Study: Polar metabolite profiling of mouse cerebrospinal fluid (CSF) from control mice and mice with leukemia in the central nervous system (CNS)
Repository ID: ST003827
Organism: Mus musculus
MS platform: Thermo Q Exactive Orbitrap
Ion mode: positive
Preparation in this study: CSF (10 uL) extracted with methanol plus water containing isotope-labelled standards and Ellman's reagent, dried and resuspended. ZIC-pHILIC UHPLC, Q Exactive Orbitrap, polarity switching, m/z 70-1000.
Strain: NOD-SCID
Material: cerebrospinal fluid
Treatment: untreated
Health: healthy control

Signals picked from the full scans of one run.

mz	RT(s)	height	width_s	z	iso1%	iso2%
368.227	125	1.5e6	11	-	-	-
167.007	125	1.3e6	16	-	-	-
251.111	125	1.2e6	16	-	-	-
236.083	127	2.9e6	30	-	-	-
238.075	127	2.1e6	13	-	-	-
141.010	127	1.4e6	19	-	-	-
442.263	127	1.2e6	11	-	-	-
154.077	127	1.1e6	19	-	-	-
213.098	127	1.0e6	38	-	-	-
534.311	128	1.3e6	8	-	-	-
207.137	128	8.6e5	17	-	-	-
165.010	130	3.0e6	22	-	-	-
349.182	130	2.9e6	10	-	-	-
446.259	130	2.7e6	5	-	-	-
135.101	130	2.4e6	19	-	-	-
506.250	130	2.3e6	5	-	-	-
586.274	130	2.2e6	6	-	-	-
699.224	130	2.2e6	10	-	-	-
500.226	130	2.0e6	8	-	-	-
502.242	130	2.0e6	8	-	-	-
253.100	130	2.0e6	11	-	-	-
129.070	130	1.6e6	19	-	-	-
347.216	130	1.6e6	11	-	-	-
153.070	130	1.5e6	19	-	-	-
267.115	130	1.4e6	14	-	-	-
224.173	130	1.2e6	18	-	-	-
248.083	130	1.1e6	18	-	-	-
231.108	130	1.0e6	10	-	-	-
464.222	130	9.4e5	8	-	-	-
225.081	132	2.4e6	18	-	-	-
358.206	132	2.3e6	11	-	-	-
402.211	132	1.6e6	10	-	-	-
460.265	132	1.6e6	6	-	-	-
261.180	132	1.2e6	8	-	-	-
330.201	132	1.1e6	16	-	-	-
339.109	132	9.5e5	35	-	-	-
169.072	132	8.8e5	6	-	-	-
360.222	132	6.4e5	11	-	-	-
372.098	133	1.3e6	30	-	-	-
312.099	133	1.2e6	14	-	-	-
